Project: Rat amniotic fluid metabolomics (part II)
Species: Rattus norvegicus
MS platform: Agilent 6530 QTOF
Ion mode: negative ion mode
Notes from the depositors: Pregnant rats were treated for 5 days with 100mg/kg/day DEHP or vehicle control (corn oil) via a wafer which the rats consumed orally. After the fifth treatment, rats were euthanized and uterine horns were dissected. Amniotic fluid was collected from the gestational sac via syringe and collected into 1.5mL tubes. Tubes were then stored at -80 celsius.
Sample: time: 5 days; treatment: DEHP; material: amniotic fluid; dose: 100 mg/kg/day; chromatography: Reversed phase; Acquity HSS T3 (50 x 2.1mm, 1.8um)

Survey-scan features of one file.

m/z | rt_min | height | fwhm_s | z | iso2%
655.383 | 22.84 | 1.1e3 | 3 | - | -
477.164 | 22.84 | 1.1e3 | 4 | - | -
897.652 | 22.84 | 1.1e3 | 2 | - | -
683.393 | 22.84 | 9.4e2 | 3 | - | -
459.195 | 22.85 | 3.7e3 | 7 | - | -
731.400 | 22.85 | 2.9e3 | 5 | - | -
515.148 | 22.85 | 2.1e3 | 5 | - | -
725.390 | 22.85 | 2.0e3 | 4 | - | -
467.369 | 22.85 | 1.3e3 | 5 | - | -
469.151 | 22.85 | 1.3e3 | 6 | - | -
687.420 | 22.85 | 1.2e3 | 5 | - | -
793.373 | 22.85 | 1.1e3 | 6 | - | -
387.101 | 22.86 | 1.8e3 | 6 | - | -
799.393 | 22.86 | 1.5e3 | 5 | - | -
616.397 | 22.86 | 1.4e3 | 5 | - | -
489.120 | 22.86 | 1.4e3 | 2 | - | -
699.346 | 22.86 | 1.2e3 | 4 | - | -
479.082 | 22.86 | 1.0e3 | 6 | - | -
461.125 | 22.86 | 9.7e2 | 6 | - | -
521.166 | 22.87 | 3.2e3 | 4 | - | -
471.153 | 22.87 | 2.9e3 | 3 | 1 | 59
443.155 | 22.87 | 2.5e3 | 4 | 1 | -
589.153 | 22.87 | 2.3e3 | 4 | - | -
397.132 | 22.87 | 1.9e3 | 4 | - | -
303.236 | 22.87 | 1.9e3 | 5 | - | -
394.291 | 22.87 | 1.7e3 | 18 | - | -
583.140 | 22.87 | 1.6e3 | 6 | - | -
527.178 | 22.87 | 1.3e3 | 6 | - | -
463.289 | 22.87 | 1.1e3 | 3 | - | -
511.139 | 22.87 | 1.1e3 | 5 | - | -
492.361 | 22.87 | 9.5e2 | 30 | - | -
861.357 | 22.87 | 9.3e2 | 4 | - | -
373.236 | 22.88 | 3.8e3 | 3 | - | -
651.537 | 22.88 | 2.2e3 | 3 | - | -
363.209 | 22.88 | 1.9e3 | 2 | - | -
651.123 | 22.88 | 1.3e3 | 3 | - | -
688.430 | 22.88 | 1.3e3 | 5 | - | -
369.130 | 22.88 | 1.0e3 | 13 | - | -
639.417 | 22.89 | 2.8e3 | 3 | 1 | 48
664.434 | 22.89 | 2.7e3 | 3 | - | -
559.471 | 22.89 | 2.6e3 | 4 | 1 | -
689.433 | 22.89 | 1.7e3 | 4 | - | -
446.202 | 22.89 | 1.2e3 | 5 | - | -
449.322 | 22.89 | 9.9e2 | 7 | - | -
392.470 | 22.89 | 9.7e2 | 4 | - | -
267.232 | 22.90 | 2.5e3 | 4 | - | -
515.138 | 22.90 | 2.0e3 | 3 | - | -
621.437 | 22.90 | 1.8e3 | 3 | - | -
613.522 | 22.90 | 1.7e3 | 3 | 1 | -
629.386 | 22.90 | 1.7e3 | 3 | 1 | 72
423.249 | 22.90 | 1.2e3 | 3 | - | -
486.212 | 22.90 | 1.1e3 | 2 | - | -
447.348 | 22.90 | 9.5e2 | 10 | - | -
537.149 | 22.90 | 9.3e2 | 5 | - | -
647.450 | 22.91 | 5.0e3 | 2 | 1 | -
409.127 | 22.91 | 4.6e3 | 3 | - | -
411.118 | 22.91 | 4.4e3 | 2 | 1 | 40
655.402 | 22.91 | 4.3e3 | 3 | 1 | 70
715.444 | 22.91 | 3.2e3 | 3 | 1 | -
646.428 | 22.91 | 3.1e3 | 3 | - | -
547.180 | 22.91 | 3.0e3 | 4 | 1 | -
653.469 | 22.91 | 2.4e3 | 2 | - | -
435.181 | 22.91 | 2.4e3 | 2 | - | -
423.147 | 22.91 | 2.3e3 | 5 | - | -
444.177 | 22.91 | 2.2e3 | 4 | - | -
468.183 | 22.91 | 1.9e3 | 4 | - | -
783.432 | 22.91 | 1.8e3 | 3 | - | -
541.162 | 22.91 | 1.7e3 | 4 | 1 | 40
752.403 | 22.91 | 1.4e3 | 3 | - | -
497.164 | 22.91 | 1.3e3 | 3 | - | -
427.181 | 22.91 | 1.2e3 | 4 | - | -
722.457 | 22.91 | 1.2e3 | 3 | - | -
901.683 | 22.91 | 1.2e3 | 2 | - | -
710.454 | 22.91 | 1.2e3 | 2 | - | -
704.433 | 22.91 | 1.2e3 | 3 | - | -
748.451 | 22.91 | 1.1e3 | 2 | - | -
475.190 | 22.91 | 1.1e3 | 4 | - | -
851.415 | 22.91 | 1.1e3 | 2 | - | -
677.140 | 22.91 | 1.1e3 | 4 | - | -
380.166 | 22.91 | 9.5e2 | 5 | - | -
751.398 | 22.91 | 9.3e2 | 3 | - | -
313.178 | 22.92 | 3.3e3 | 4 | - | -
401.169 | 22.92 | 3.2e3 | 4 | - | -
469.170 | 22.92 | 2.1e3 | 2 | - | -
615.168 | 22.92 | 1.8e3 | 4 | - | -
426.174 | 22.92 | 1.7e3 | 3 | - | -
402.153 | 22.92 | 1.7e3 | 4 | - | -
395.273 | 22.92 | 1.7e3 | 4 | - | -
403.306 | 22.92 | 1.6e3 | 3 | - | -
609.153 | 22.92 | 1.6e3 | 3 | 1 | -
883.708 | 22.92 | 1.1e3 | 2 | - | -
589.163 | 22.93 | 1.0e3 | 4 | - | -
483.326 | 22.93 | 9.3e2 | 7 | - | -
480.194 | 22.94 | 2.1e3 | 5 | - | -
389.223 | 22.94 | 4.1e3 | 3 | - | -
471.159 | 22.94 | 4.0e3 | 6 | 1 | -
313.174 | 22.94 | 2.8e3 | 8 | - | -
315.252 | 22.94 | 2.1e3 | 6 | - | -
432.188 | 22.94 | 1.7e3 | 3 | - | -
519.172 | 22.94 | 1.2e3 | 2 | - | -
